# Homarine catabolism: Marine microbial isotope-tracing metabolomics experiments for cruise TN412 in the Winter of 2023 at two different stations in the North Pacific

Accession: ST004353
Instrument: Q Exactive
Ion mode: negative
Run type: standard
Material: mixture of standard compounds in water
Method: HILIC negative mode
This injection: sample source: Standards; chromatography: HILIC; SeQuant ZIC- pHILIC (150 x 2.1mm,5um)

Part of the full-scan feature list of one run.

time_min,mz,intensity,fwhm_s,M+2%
0.07,61.987,1.4e7,3,-
0.07,98.024,4.7e6,3,-
0.07,72.992,3.5e6,3,-
0.07,86.024,2.9e6,3,-
0.07,108.020,2.6e6,4,-
0.07,75.008,2.2e6,3,-
0.07,131.035,1.1e6,4,-
0.07,72.008,8.4e5,3,-
0.07,87.008,5.1e5,4,-
0.07,124.015,3.7e5,4,-
0.07,138.019,2.6e5,4,-
0.09,94.992,6.0e6,3,-
0.09,94.979,2.9e6,4,-
0.09,80.964,1.9e6,6,-
0.09,116.927,1.7e6,5,-
0.09,135.944,9.9e5,4,-
0.09,96.959,8.2e5,4,-
0.09,184.007,4.9e5,6,-
0.09,137.940,4.1e5,4,-
0.09,76.969,3.9e5,6,-
0.09,101.023,3.6e5,7,-
0.09,71.013,3.4e5,5,-
0.09,117.018,2.9e5,12,-
0.11,73.016,1.5e7,3,-
0.12,88.039,3.6e6,4,-
0.14,146.965,4.2e5,49,-
0.14,61.001,2.5e5,5,-
0.17,61.996,4.2e5,9,-
0.19,106.040,2.8e5,5,-
0.33,106.040,5.3e5,5,-
0.35,61.987,3.0e6,3,-
0.36,100.984,2.6e5,68,-
0.38,228.932,2.4e5,61,-
0.44,61.996,4.6e5,16,-
0.44,188.939,2.4e5,76,-
0.46,61.987,3.0e6,7,-
0.50,61.002,2.2e5,8,-
0.55,61.017,2.4e5,5,-
0.71,61.987,3.0e6,11,-
0.75,214.081,2.1e5,7,-
0.82,61.996,4.4e5,4,-
0.85,214.080,2.3e5,24,-
0.87,61.001,3.6e5,9,-
0.93,255.233,8.8e5,441,-
1.07,283.264,5.8e5,425,-
1.19,106.040,4.0e5,5,-
1.24,61.017,2.7e5,8,-
1.34,298.943,7.8e5,8,-
1.37,214.081,2.2e5,7,-
1.39,61.996,4.7e5,28,-
1.40,61.987,2.8e6,37,-
1.42,214.080,2.4e5,76,-
1.43,106.040,5.2e5,4,-
1.48,91.021,2.4e5,97,-
1.51,61.001,2.6e5,10,-
1.63,165.040,5.9e5,8,-
1.63,214.081,2.4e5,16,-
1.68,181.050,3.8e6,9,-
1.68,91.018,4.0e5,8,-
1.69,135.008,5.9e6,9,1
1.69,157.123,4.7e5,8,-
1.72,61.996,4.9e5,20,-
1.72,61.001,4.4e5,78,-
1.88,61.997,4.4e5,6,-
1.95,214.081,2.2e5,13,-
1.97,61.017,2.2e5,8,-
2.01,61.996,5.2e5,49,-
2.01,83.024,2.2e5,6,-
2.03,61.987,2.7e6,16,-
2.03,80.964,6.7e5,5,-
2.06,112.984,1.5e7,5,-
2.06,68.995,3.3e6,5,-
2.07,200.963,4.8e5,5,-
2.07,202.960,2.2e5,5,-
2.20,514.284,9.6e6,13,4
2.23,91.021,7.3e5,6,-
2.24,115.075,3.3e5,11,-
2.29,196.028,9.4e5,4,-
2.30,237.124,7.6e5,17,-
2.38,169.098,2.1e5,61,-
2.39,61.987,2.4e6,13,-
2.53,106.040,4.9e5,4,-
2.59,214.081,2.4e5,17,-
2.64,106.040,5.1e5,5,-
2.79,106.040,4.9e5,4,-
2.84,61.987,2.8e6,32,-
2.84,214.080,2.5e5,82,-
2.87,61.001,3.9e5,23,-
2.90,106.040,2.6e5,6,-
2.98,61.017,2.2e5,20,-
3.14,125.035,2.5e6,16,-
3.16,214.081,2.1e5,10,-
3.42,269.014,2.6e5,16,-
3.43,79.956,5.4e5,17,-
3.45,123.011,1.3e7,17,5
3.45,61.996,5.2e5,53,-
3.46,61.001,5.5e5,152,-
3.48,272.082,4.6e5,13,-
3.49,106.040,3.0e5,11,-
3.61,148.062,7.4e6,21,-
3.61,133.038,2.1e5,16,-
3.63,211.058,2.3e5,18,-
3.70,61.987,3.1e6,45,-
3.70,214.080,2.5e5,43,-
3.76,106.040,7.0e5,11,-
3.78,83.024,3.2e5,5,-
3.78,61.001,3.1e5,5,-
3.80,61.996,5.3e5,5,-
3.96,106.040,9.5e5,4,-
3.98,140.968,6.0e6,10,10
3.98,80.964,1.2e6,15,-
3.99,162.950,2.3e5,13,-
4.04,144.066,3.0e6,48,-
4.10,61.996,5.6e5,17,-
4.12,61.987,2.8e6,13,-
4.15,111.019,3.7e6,11,1
4.26,61.987,2.6e6,10,-
4.33,106.040,7.7e5,5,-
4.33,83.024,3.6e5,5,-
4.42,61.987,2.7e6,5,-
4.49,61.996,4.8e5,4,-
4.53,214.081,2.4e5,5,-
4.55,61.987,2.7e6,17,-
4.76,106.040,1.1e6,4,-
4.76,107.035,2.9e5,4,-
4.82,61.017,2.6e5,5,-
4.84,108.020,3.2e5,5,-
4.91,108.021,1.1e6,5,-
4.97,108.021,1.5e6,4,-
5.00,153.018,1.6e7,14,1
5.00,109.028,1.9e6,14,-
5.02,61.987,2.6e6,34,-
5.06,135.944,3.3e5,347,-
5.08,266.090,3.8e5,23,-
5.09,214.080,2.4e5,42,-
5.11,134.046,6.9e6,28,-
5.11,61.001,4.0e5,9,-
5.11,329.085,2.6e5,25,-
5.14,80.964,7.7e5,26,-
5.20,106.040,9.8e5,10,-
5.20,107.035,2.9e5,15,-
5.22,61.115,2.1e5,33,-
5.31,376.094,5.3e5,13,-
5.40,79.956,1.2e6,15,-
5.40,240.982,3.7e5,15,-
5.41,108.995,1.8e7,15,5
5.41,61.996,5.3e5,16,-
5.43,214.081,2.4e5,16,-
5.55,61.002,2.9e5,5,-
5.61,80.964,7.0e5,14,-
5.64,214.080,2.2e5,27,-
5.70,83.024,4.7e5,11,-
5.73,498.836,2.4e5,6,-
5.75,126.904,2.7e7,11,-
5.75,61.995,6.6e6,1492,-
5.75,188.905,7.4e5,11,-
5.76,276.799,3.4e5,9,-
5.76,61.017,2.3e5,6,-
5.78,106.040,8.7e5,5,-
5.79,62.996,5.1e6,1492,-
5.82,214.081,2.3e5,29,-
5.87,130.050,2.3e6,37,-
5.95,83.024,3.2e5,6,-
5.96,61.001,2.8e5,8,-
5.96,146.965,2.6e5,10,-
5.98,61.987,6.2e6,15,-
6.04,61.017,2.2e5,8,-
6.08,106.040,8.2e5,9,-
6.23,187.999,2.4e5,19,-
6.33,166.017,1.1e7,23,-
6.34,106.040,1.7e6,4,-
6.34,107.035,4.2e5,4,-
6.34,136.039,2.7e5,23,-
6.34,109.040,2.4e5,4,-
6.34,91.029,2.1e5,5,-
6.39,168.013,5.0e5,21,-
6.39,167.020,4.6e5,23,-
6.40,410.088,8.9e5,17,-
6.43,124.051,5.4e5,17,-
6.47,80.964,8.3e5,16,-
6.49,61.987,4.2e6,17,-
6.51,214.080,2.4e5,35,-
6.52,111.019,3.1e6,23,1
6.52,243.062,1.6e6,21,-
6.52,61.001,4.3e5,8,-
6.58,122.024,6.0e5,19,-
6.60,306.058,8.9e5,19,-
6.62,279.039,2.1e5,14,-
6.69,106.040,1.9e6,4,-
6.69,83.024,6.9e5,8,-
6.69,122.024,6.0e5,8,-
6.69,107.035,5.3e5,4,-
6.69,109.040,3.8e5,4,-
6.69,91.029,3.7e5,4,-
6.69,132.056,2.7e5,5,-
6.69,214.081,2.7e5,6,-
6.69,145.051,2.3e5,5,-
6.75,214.080,2.4e5,59,-
6.93,61.987,5.2e6,8,-
7.01,214.081,2.1e5,5,-
7.04,61.987,2.5e6,8,-
7.06,107.035,2.5e5,11,-
7.07,132.056,2.1e5,5,-
7.13,61.987,2.5e6,5,-
7.16,135.030,3.1e6,15,1
7.21,92.024,2.5e5,18,-
7.22,61.987,2.4e6,5,-
7.24,157.012,4.4e5,18,-
7.25,61.017,2.5e5,5,-
7.30,106.040,1.6e6,7,-
7.30,107.035,3.5e5,5,-
7.30,91.029,2.4e5,16,-
7.30,132.056,2.3e5,12,-
7.36,248.973,3.8e7,4,-
7.36,61.987,8.6e6,4,-
7.36,300.979,1.1e6,4,-
7.36,126.904,5.2e5,4,-
7.36,96.959,2.8e5,6,-
7.36,249.970,2.2e5,4,-
7.36,146.965,2.1e5,5,-
7.37,61.001,3.9e5,16,-
7.40,61.987,3.2e6,7,-
7.45,61.997,4.5e5,4,-
7.47,166.054,2.7e6,609,-
7.56,61.987,2.9e6,5,-
7.62,169.098,2.9e5,92,-
7.63,110.035,4.9e5,10,-
7.65,130.086,1.3e6,14,-
7.66,107.035,2.4e5,10,-
7.68,172.957,3.7e5,44,-
7.68,61.017,2.3e5,10,-
7.92,61.987,5.9e6,18,-
7.94,96.959,3.0e5,5,-
7.94,91.021,2.5e5,484,-
7.98,61.987,2.7e6,7,-
8.00,328.045,5.0e6,16,2
8.07,116.034,2.3e6,14,-
8.07,74.024,5.4e5,14,-
8.07,178.071,2.3e5,13,-
8.09,61.996,5.1e5,27,-
8.12,61.987,2.7e6,6,-
8.22,266.090,4.2e6,15,-
8.25,106.040,1.2e6,5,-
8.25,107.035,2.8e5,6,-
8.25,109.040,2.3e5,5,-
8.27,121.050,1.1e6,11,-
8.27,267.093,4.2e5,15,-
8.27,83.024,3.3e5,5,-
8.38,61.002,3.1e5,9,-
8.41,124.990,1.2e7,11,4
8.41,418.103,1.2e6,9,-
8.41,272.972,3.3e5,8,-
8.41,79.956,3.2e5,12,-
8.42,106.980,2.2e5,11,-
8.47,61.115,2.4e5,13,-
8.56,61.987,2.7e6,30,-
8.56,89.023,6.9e5,19,-
8.57,292.104,2.2e6,18,3
8.69,214.081,2.2e5,19,-
8.80,264.060,2.6e5,14,-
8.82,242.078,2.9e6,14,2
8.82,61.987,2.4e6,5,-
8.82,283.078,7.3e5,46,-
8.85,61.001,4.0e5,12,-
8.89,101.023,2.9e5,24,-
8.95,61.002,2.1e5,4,-
9.00,61.987,2.3e6,10,-
9.04,150.041,1.9e6,11,-
9.04,172.023,3.9e5,12,-
9.12,61.987,3.9e6,6,-
9.12,83.024,3.3e5,4,-
9.17,106.040,1.2e6,9,-
9.17,107.035,3.0e5,10,-
9.17,109.040,2.7e5,10,-
9.17,83.024,2.3e5,6,-
9.21,61.002,2.7e5,5,-
9.21,214.080,2.5e5,121,-
9.21,101.023,2.3e5,89,-
9.27,154.947,3.3e5,39,-
9.29,61.987,2.5e6,25,-
9.31,172.957,7.0e5,35,-
9.31,256.059,2.2e5,51,-
9.34,61.996,4.7e5,3,-
9.46,80.916,5.1e5,10,-
9.48,300.009,2.7e5,11,97
9.49,138.022,6.2e6,10,4
9.49,78.918,3.8e5,9,-
9.51,359.113,4.1e5,11,-
9.51,299.036,2.6e5,9,-
9.58,61.001,5.2e5,79,-
9.63,80.964,8.5e5,50,-
9.63,376.092,5.7e5,11,-
9.67,155.001,1.5e7,12,4
9.69,449.124,2.1e5,8,-
9.70,293.115,3.8e6,13,2
9.70,87.044,3.3e5,367,-
9.73,61.996,5.6e5,18,-
9.73,315.096,2.4e5,15,-
9.78,282.085,2.7e6,13,-
9.78,106.040,6.6e5,4,-
9.84,61.001,4.1e5,15,-
9.87,182.012,6.3e5,12,-
9.95,61.987,3.4e6,5,-
9.96,61.017,2.3e5,8,-
10.01,61.987,2.1e6,8,-
10.07,106.040,5.3e5,4,-
10.08,362.157,4.9e5,10,-
10.11,141.066,4.0e6,10,-
10.11,305.123,2.4e5,9,-
10.23,61.987,1.9e6,7,-
10.23,256.059,7.6e5,8,34
10.23,106.040,3.0e5,5,-
10.25,262.093,5.7e5,24,-
10.28,459.139,4.4e5,10,34
10.28,391.572,3.3e5,16,-
10.31,80.964,6.3e5,10,-
10.32,227.045,2.5e5,19,-
10.35,784.150,7.3e5,17,9
10.35,61.996,4.2e5,3,-
10.38,455.098,1.0e6,20,-
10.40,214.081,2.3e5,56,-
10.41,61.987,2.0e6,10,-
10.49,578.188,5.2e5,15,-
10.49,408.118,3.4e5,12,-
10.51,253.093,3.7e6,13,2
10.51,316.089,3.1e5,14,-
10.52,154.017,8.6e6,14,1
10.52,309.044,2.2e5,10,-
10.55,61.987,1.9e6,17,-
10.55,275.075,2.6e5,15,-
10.58,175.999,2.6e5,13,-
10.73,214.080,2.4e5,30,-
10.75,135.029,1.3e7,10,1
10.75,149.027,2.5e5,10,-
10.81,317.109,4.3e5,9,-
10.86,203.053,4.1e5,8,-
10.86,61.001,2.5e5,5,-
10.87,181.071,6.9e6,10,1
10.87,244.067,2.7e5,10,-
10.87,61.017,2.1e5,8,-
10.89,217.048,2.4e5,9,-
10.90,61.987,2.0e6,15,-
10.93,106.040,6.1e5,5,-
10.95,160.061,5.8e6,9,1
10.96,142.050,1.2e6,9,-
10.96,116.071,5.3e5,9,-
10.96,182.043,4.1e5,10,-
10.99,239.115,2.5e6,14,-
11.05,61.996,5.1e5,5,-
11.09,61.987,2.0e6,24,-
11.09,61.001,3.4e5,5,-
11.10,344.040,2.9e6,12,3
11.13,366.022,5.0e5,12,-
11.30,106.040,3.9e5,6,-
11.43,76.969,4.8e5,285,-
11.43,95.979,2.2e5,273,-
11.44,94.979,3.9e6,447,-
11.44,154.947,4.7e5,26,-
11.46,172.957,1.2e6,25,-
11.50,80.964,7.3e5,131,-
11.52,91.021,2.5e5,69,-
11.58,61.002,2.5e5,7,-
11.60,61.987,2.2e6,7,-
11.61,297.973,2.3e5,13,-
11.63,124.006,9.6e6,13,5
11.63,125.017,8.9e5,13,-
11.63,271.004,6.1e5,12,-
11.63,98.006,3.8e5,14,-
11.63,79.956,3.7e5,14,-
11.63,228.081,2.2e5,13,-
11.63,249.022,2.1e5,9,-
11.66,106.040,6.6e5,5,-
11.66,83.024,2.7e5,4,-
11.68,61.001,4.7e5,44,-
11.72,139.960,4.9e5,11,-
11.74,280.929,2.8e5,11,-
11.75,61.987,1.7e6,8,-
11.78,214.080,2.3e5,76,-
11.83,61.996,4.7e5,12,-
11.89,195.051,1.2e7,18,2
11.89,118.050,6.0e5,14,-
11.92,217.033,4.0e5,14,-
11.92,214.080,2.2e5,44,-
12.00,106.040,4.2e5,4,-
12.04,61.987,2.0e6,14,-
12.09,61.996,4.8e5,14,-
12.09,293.045,2.4e5,15,-
12.15,346.056,1.6e6,13,2
12.15,662.103,1.4e6,13,-
12.17,540.054,3.5e5,13,-
12.24,61.987,1.8e6,5,-
12.27,146.045,2.9e6,10,-
12.29,168.027,4.0e5,10,-
12.30,85.028,2.3e5,12,-
12.32,102.055,2.9e5,19,-
12.35,61.987,1.8e6,9,-
12.38,225.099,2.6e6,13,-
12.38,61.001,5.2e5,35,-
12.38,247.081,2.1e5,10,-
12.41,61.996,5.1e5,8,-
